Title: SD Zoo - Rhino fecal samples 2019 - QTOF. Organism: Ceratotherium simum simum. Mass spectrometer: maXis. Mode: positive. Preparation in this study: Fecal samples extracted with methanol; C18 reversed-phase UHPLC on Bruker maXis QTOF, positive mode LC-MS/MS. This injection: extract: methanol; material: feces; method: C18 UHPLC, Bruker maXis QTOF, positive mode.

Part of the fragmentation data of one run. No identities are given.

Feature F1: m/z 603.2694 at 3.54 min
s >33%: 245.070; 263.081; 415.164
m 8-33%: 227.059; 416.168
w <8%: 246.073; 264.083; 281.092; 417.170; 433.174

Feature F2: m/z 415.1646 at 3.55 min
s >33%: 227.059; 245.071; 263.081
m 8-33%: 209.049; 246.072; 264.084
w <8%: 153.023; 171.034; 189.045; 209.078; 228.063; 281.091; 415.165

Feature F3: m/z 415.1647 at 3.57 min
s >33%: 227.060; 245.070; 263.081
m 8-33%: 171.034; 209.048; 246.073
w <8%: 84.083; 123.047; 123.081; 125.025; 139.073; 153.026; 179.109; 189.045; 191.041; 209.079; 225.076; 225.110; 228.061; 264.084; 281.087; 334.164; 412.269; 413.263; 415.163

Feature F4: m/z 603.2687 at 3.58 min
s >33%: 245.070; 263.080; 415.165
m 8-33%: 227.059; 264.085; 416.168
w <8%: 208.095; 246.072; 281.095; 283.095; 413.148; 417.171; 433.174; 603.273

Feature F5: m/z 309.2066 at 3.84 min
s >33%: 108.045; 156.012; 156.077
m 8-33%: 92.050; 154.062; 173.059; 218.022; 245.104
w <8%: 127.050; 141.053; 155.069; 157.080; 230.080

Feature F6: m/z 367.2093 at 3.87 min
s >33%: 367.209
m 8-33%: 121.066; 152.071; 153.044; 194.083; 365.190
w <8%: 84.083; 118.081; 119.084; 123.042; 123.084; 126.093; 165.089; 166.087; 204.062; 209.048; 212.093; 220.174; 227.089; 232.128; 290.137; 309.132; 349.160; 365.236

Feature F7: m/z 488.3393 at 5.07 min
s >33%: 488.339
w <8%: 119.085; 123.043; 123.085; 133.103; 137.058; 137.097; 151.100; 153.095; 159.077; 159.117; 161.134; 162.093; 163.112; 171.120; 181.085; 187.148; 190.125; 193.159; 195.102; 197.135; 199.154; 203.140; 209.080; 211.147; 339.155; 357.201; 485.322

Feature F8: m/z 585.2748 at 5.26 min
s >33%: 585.272
m 8-33%: 123.044; 144.104; 197.079; 209.076; 555.260
w <8%: 109.101; 137.058; 139.075; 147.120; 159.122; 163.073; 181.089; 237.109; 239.131; 245.115; 253.104; 267.113; 295.149; 311.184; 409.216; 427.214; 495.245; 507.239; 524.223; 556.256; 570.321; 583.351

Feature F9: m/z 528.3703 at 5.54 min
s >33%: 528.370
m 8-33%: 123.043; 179.070; 181.085; 211.097; 237.110; 267.126
w <8%: 109.068; 125.022; 139.076; 159.117; 161.134; 162.081; 169.104; 182.093; 199.149; 209.079; 249.150; 251.088; 259.134; 261.148; 279.153; 297.126; 325.158; 525.311; 526.363

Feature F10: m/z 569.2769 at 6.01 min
s >33%: 569.277
m 8-33%: 567.262
w <8%: 95.087; 109.064; 121.063; 123.042; 124.082; 133.100; 159.117; 161.134; 175.113; 177.092; 181.084; 223.095; 237.110; 251.122; 279.116; 295.144; 327.143; 343.234; 383.205; 435.225; 481.226; 482.225; 509.254; 510.254; 541.283; 567.336

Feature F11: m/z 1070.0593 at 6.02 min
s >33%: 423.363; 441.374
m 8-33%: 127.039; 129.054; 141.019; 147.066; 159.029; 203.180; 253.071; 305.086; 405.353; 406.358; 424.368; 442.378
w <8%: 135.120; 177.042; 177.165; 189.165; 201.165; 207.068; 215.179; 217.195; 219.173; 271.080; 365.321; 567.902; 599.398; 693.435

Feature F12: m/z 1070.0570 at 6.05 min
s >33%: 423.364; 441.372
m 8-33%: 129.055; 141.019; 147.065; 203.180; 217.195; 219.176; 253.069; 405.356; 424.365; 442.378; 599.387
w <8%: 123.117; 127.041; 145.048; 159.031; 163.060; 165.057; 177.164; 189.165; 201.166; 205.157; 207.068; 217.159; 305.087; 406.358; 425.369
